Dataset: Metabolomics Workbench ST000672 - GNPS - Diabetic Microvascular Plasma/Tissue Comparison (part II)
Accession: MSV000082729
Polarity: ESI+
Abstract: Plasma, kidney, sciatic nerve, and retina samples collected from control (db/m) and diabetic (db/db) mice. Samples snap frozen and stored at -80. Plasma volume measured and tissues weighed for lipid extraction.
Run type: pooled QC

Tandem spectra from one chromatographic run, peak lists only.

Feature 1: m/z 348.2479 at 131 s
98.9858 187
113.0605 41
174.9920 62
176.9890 40
252.9471 70
252.9946 153
254.9966 143
268.9773 204
327.9749 55
329.9636 130
331.0029 299
331.2618 90
331.2824 50
348.2497 999

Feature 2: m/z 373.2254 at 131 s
67.0563 48
81.0730 68
95.0869 65
121.1016 42
164.1504 45
176.1515 42
245.2265 96
246.2291 442
263.2368 161
264.2402 815
268.9746 62
295.1961 75
338.2773 999
356.2864 633

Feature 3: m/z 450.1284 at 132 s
312.9874 138
326.9655 999
328.9830 86
330.9978 41
344.9734 19
346.9980 20
349.0042 20
373.0473 17
373.0768 17
387.9683 23
389.9809 12
391.0515 32
433.1012 125
450.1246 58

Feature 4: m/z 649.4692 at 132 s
318.1959 9
319.1938 735
393.2311 229
589.3935 29
647.4140 9
649.4710 999

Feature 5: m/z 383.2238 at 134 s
119.0852 144
147.1181 33
195.0438 31
224.9118 44
236.9552 63
252.9467 310
252.9791 281
254.9624 47
268.9774 999
270.9896 70
280.9542 82
323.0612 59
339.0499 32
341.0695 159

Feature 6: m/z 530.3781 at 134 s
86.0951 6
104.1063 10
131.0090 10
132.1345 5
274.2736 32
285.2773 6
291.2901 12
341.3039 113
347.3131 44
427.2781 16
471.2355 6
471.3053 364
528.6899 8
530.3777 999

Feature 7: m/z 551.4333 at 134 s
119.0863 54
120.0865 23
133.0614 22
184.0668 19
184.0762 32
185.0728 31
237.1621 42
238.1691 43
279.1169 19
295.1947 999
309.1305 23
313.2130 30
534.2874 196
551.4318 751

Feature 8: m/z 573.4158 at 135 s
327.9619 25
359.9314 21
372.9466 43
373.9495 90
386.9684 78
387.9676 240
432.9843 33
433.9931 261
436.0080 22
447.9755 48
453.1822 415
513.2253 21
543.3607 33
573.4164 999

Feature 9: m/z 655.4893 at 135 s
184.0737 56
259.1660 42
279.2166 97
301.0700 65
301.2115 999
325.2108 70
339.2532 68
377.2651 786
399.2496 194
524.3680 137
535.4529 237
595.3844 50
595.5164 212
655.4873 874

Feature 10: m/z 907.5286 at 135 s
393.2295 58
395.2224 58
553.2576 999
553.2896 56
554.2501 39
558.7684 39
625.3113 94
649.4625 53
650.4723 252
651.4668 449
651.4987 199
846.6170 81
847.6201 397
847.6810 97

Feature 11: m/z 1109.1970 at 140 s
104.1069 27
487.2778 86
546.3522 603
547.3570 76
625.3082 15
627.4783 17
901.4667 17
1004.5584 66
1069.7091 56
1069.7424 16
1070.7218 17
1078.2026 82
1078.6925 43
1109.1951 999

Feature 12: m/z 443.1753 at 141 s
252.9473 237
252.9851 315
268.9796 999
270.9872 84
313.0319 65
321.2063 119
323.0570 44
323.2158 247
325.2014 74
326.9630 45
341.0723 329
383.1207 519
383.2269 147
425.1729 39

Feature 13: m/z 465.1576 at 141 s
220.1218 118
235.1397 107
235.1529 202
326.9698 265
326.9966 231
327.9632 951
328.0038 688
331.1447 420
346.0029 60
386.9695 132
405.0008 60
406.0638 60
448.1207 347
465.1530 999

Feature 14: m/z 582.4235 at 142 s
104.1075 25
184.0731 122
506.3584 84
524.3696 999
582.4229 113

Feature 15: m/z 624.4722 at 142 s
104.1083 47
184.0739 232
185.0781 29
506.2971 46
506.3589 86
507.3589 27
508.3000 33
524.3693 999
525.3729 893
543.3503 20
562.2889 21
562.3197 122
564.3307 23
624.4717 174

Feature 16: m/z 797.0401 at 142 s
104.1069 45
184.0726 57
386.0597 12
487.2794 189
488.2852 23
506.3583 65
524.3702 770
525.3750 100
546.3512 999
547.3564 128
797.0377 414

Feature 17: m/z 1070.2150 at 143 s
104.1077 19
487.2726 311
488.2828 71
538.3879 19
546.3516 999
547.3555 488
627.4753 16
1066.2715 11
1067.2850 42
1070.2117 377

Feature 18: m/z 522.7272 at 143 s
124.9994 93
184.0743 999
258.1064 119
327.9741 67
339.2923 205
459.2105 139
459.2312 270
460.2066 80
491.7973 62
492.2919 103
492.3302 124
501.3119 125
504.3528 230
506.3650 42

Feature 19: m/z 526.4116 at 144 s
86.0978 49
104.1075 248
105.1103 91
124.9997 79
166.0629 23
184.0736 999
185.0764 460
186.0779 336
342.3091 29
343.3115 62
449.2924 35
506.3625 33
508.3668 779
524.7048 58

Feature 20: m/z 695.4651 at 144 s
104.1091 112
203.0068 43
412.2039 59
459.2074 44
487.2816 48
546.3483 52
554.3334 999
554.8373 391
562.3271 46
605.1853 85
605.2046 59
635.1997 43
661.2074 70
695.4623 332

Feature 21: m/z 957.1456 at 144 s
104.1078 85
487.2791 151
488.2814 18
546.3531 703
547.3555 90
786.4637 23
786.9781 33
801.3878 19
816.0188 219
816.5161 142
901.4547 92
937.5126 20
954.1023 29
957.1446 999

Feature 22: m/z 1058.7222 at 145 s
104.1085 7
184.0725 8
487.2756 16
506.3613 10
524.3690 88
525.3699 9
538.3829 11
546.3513 54
797.5407 5
966.6025 6
1047.7356 399
1048.7385 70
1055.3284 11
1058.7174 999

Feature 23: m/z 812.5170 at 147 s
104.1069 59
184.0726 79
341.3080 12
417.0064 11
471.2942 19
482.3211 31
506.3610 87
524.3726 212
525.3757 32
530.3785 250
657.2703 13
809.9055 19
809.9531 13
812.5126 999

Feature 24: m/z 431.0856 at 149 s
268.9760 74
310.9670 45
312.9865 351
326.9660 999
328.9648 60
328.9766 54
346.9785 29
346.9973 72
371.0809 26
371.2024 40
371.2268 484
386.9860 67
413.1143 49
413.9553 44

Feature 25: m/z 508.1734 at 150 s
326.9659 999
328.9799 117
344.9774 79
346.9909 85
365.0065 10
367.3185 17
371.0275 38
386.9697 81
389.0388 75
407.0514 11
431.0871 101
449.0932 12
491.1442 64
508.1717 82

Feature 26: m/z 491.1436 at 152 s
100.1126 63
269.9762 85
297.2006 70
326.9641 999
327.9676 71
328.9760 140
344.9777 113
347.0000 145
371.0286 76
386.9672 69
407.0463 63
431.2596 192
449.0880 120
491.1452 111

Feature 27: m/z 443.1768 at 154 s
69.0698 38
111.1183 145
129.1291 37
252.9438 118
252.9839 333
254.9585 48
254.9996 50
268.9783 999
270.9913 273
273.0109 59
297.0479 57
313.0406 53
315.0600 200
443.1776 105

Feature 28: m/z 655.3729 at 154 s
337.0238 22
338.0254 15
393.0865 20
394.0908 19
470.1196 17
525.1780 35
526.1835 97
581.2416 81
582.2452 379
637.3044 26
638.3070 999

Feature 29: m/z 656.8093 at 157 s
525.1793 48
526.1850 42
527.1880 87
528.1843 25
581.2452 154
582.2455 93
583.2466 348
584.2485 136
637.3015 463
638.3028 75
639.3105 999
640.3092 600
654.3322 46
656.8080 94

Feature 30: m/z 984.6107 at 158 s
525.1827 16
581.2434 118
637.3047 999
654.3319 633
984.6099 87
